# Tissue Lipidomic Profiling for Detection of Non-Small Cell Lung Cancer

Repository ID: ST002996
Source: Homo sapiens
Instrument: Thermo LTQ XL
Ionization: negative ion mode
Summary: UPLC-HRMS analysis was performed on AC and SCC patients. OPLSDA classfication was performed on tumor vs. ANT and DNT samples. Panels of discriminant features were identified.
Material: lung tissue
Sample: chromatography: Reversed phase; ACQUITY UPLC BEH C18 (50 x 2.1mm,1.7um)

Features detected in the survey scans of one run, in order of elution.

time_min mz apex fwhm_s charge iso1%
15.35 341.0875 9.3e4 15 - -
15.35 148.0507 7.7e4 16 - -
15.37 181.0792 1.8e5 23 - -
15.37 197.9626 1.8e5 7 - -
15.37 102.9554 8.9e4 15 - -
15.39 168.8354 8.5e5 19 - -
15.39 146.0237 7.6e5 40 - -
15.41 174.8283 3.3e5 17 - -
15.41 481.1237 2.9e5 12 1 24
15.41 465.9741 2.6e5 9 1 16
15.41 896.5543 2.2e5 5 2 103
15.41 816.5354 2.1e5 3 2 88
15.41 132.8667 2.0e5 19 - -
15.41 1068.1134 1.9e5 3 1 22
15.41 530.1779 1.8e5 7 - -
15.41 212.8492 1.8e5 7 - -
15.41 199.8044 1.7e5 5 - -
15.41 373.1418 1.5e5 39 - -
15.41 532.1775 1.3e5 8 - -
15.41 512.9907 1.3e5 8 - -
15.41 429.9975 1.3e5 13 - -
15.41 503.9478 1.2e5 7 - -
15.41 725.9976 1.2e5 6 2 57
15.41 377.1113 1.0e5 31 - -
15.41 907.5747 9.8e4 6 2 112
15.41 514.9891 7.9e4 10 - -
15.43 173.0084 4.2e5 7 - -
15.43 197.8074 3.1e5 7 - -
15.43 195.8103 2.9e5 8 - -
15.43 518.9893 2.5e5 7 - -
15.43 180.8588 2.3e5 7 - -
15.43 178.8583 1.8e5 7 - -
15.43 307.9340 1.7e5 9 - -
15.43 681.3173 1.3e5 5 - -
15.43 439.0760 1.2e5 7 - -
15.43 459.0602 1.0e5 49 - -
15.43 1068.6144 9.9e4 5 - -
15.43 520.9914 9.8e4 21 - -
15.43 208.8485 8.8e4 6 - -
15.43 182.8561 7.7e4 7 - -
